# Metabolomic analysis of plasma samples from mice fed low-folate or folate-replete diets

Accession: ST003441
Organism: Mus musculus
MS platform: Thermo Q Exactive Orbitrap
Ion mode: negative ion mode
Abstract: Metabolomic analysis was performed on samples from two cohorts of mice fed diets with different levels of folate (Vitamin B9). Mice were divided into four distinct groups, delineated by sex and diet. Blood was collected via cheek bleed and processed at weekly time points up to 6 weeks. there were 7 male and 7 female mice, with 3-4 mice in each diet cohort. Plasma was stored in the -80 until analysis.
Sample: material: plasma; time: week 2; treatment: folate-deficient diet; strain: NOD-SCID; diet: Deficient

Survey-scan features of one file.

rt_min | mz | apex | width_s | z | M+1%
6.08 | 194.046 | 6.9e4 | 13 | - | -
6.08 | 282.099 | 4.9e4 | 16 | - | -
6.08 | 201.052 | 4.1e4 | 18 | - | -
6.08 | 132.094 | 4.1e4 | 18 | - | -
6.10 | 263.078 | 1.3e5 | 23 | - | -
6.12 | 235.040 | 1.0e5 | 16 | - | -
6.12 | 304.053 | 9.0e4 | 11 | - | -
6.12 | 94.982 | 6.7e4 | 21 | - | -
6.12 | 219.078 | 5.9e4 | 22 | - | -
6.12 | 166.062 | 5.7e4 | 21 | - | -
6.12 | 269.126 | 5.4e4 | 14 | - | -
6.14 | 478.162 | 1.8e5 | 20 | - | -
6.14 | 330.070 | 1.7e5 | 15 | - | -
6.14 | 329.049 | 9.3e4 | 11 | - | -
6.14 | 181.037 | 8.6e4 | 16 | - | -
6.14 | 351.057 | 5.4e4 | 12 | - | -
6.16 | 289.056 | 4.7e5 | 15 | 1 | 12
6.16 | 125.900 | 2.1e5 | 27 | - | -
6.16 | 116.035 | 1.6e5 | 16 | - | -
6.16 | 267.063 | 9.8e4 | 16 | - | -
6.16 | 178.073 | 9.5e4 | 15 | - | -
6.16 | 406.135 | 9.2e4 | 11 | - | -
6.16 | 238.128 | 8.6e4 | 141 | - | -
6.16 | 122.073 | 7.8e4 | 18 | - | -
6.16 | 131.085 | 7.6e4 | 18 | - | -
6.16 | 157.013 | 6.9e4 | 13 | - | -
6.16 | 347.147 | 5.6e4 | 16 | - | -
6.16 | 293.070 | 4.3e4 | 16 | - | -
6.16 | 155.947 | 4.0e4 | 9 | - | -
6.16 | 579.120 | 3.7e4 | 7 | - | -
6.16 | 135.945 | 3.6e4 | 21 | - | -
6.18 | 116.072 | 2.9e5 | 14 | - | -
6.18 | 136.101 | 1.6e5 | 16 | - | -
6.18 | 130.083 | 1.2e5 | 9 | - | -
6.18 | 130.093 | 1.2e5 | 13 | - | -
6.18 | 557.139 | 1.1e5 | 14 | - | -
6.18 | 154.063 | 8.7e4 | 16 | - | -
6.18 | 239.060 | 7.1e4 | 32 | - | -
6.18 | 365.092 | 6.9e4 | 20 | - | -
6.18 | 130.048 | 4.8e4 | 21 | - | -
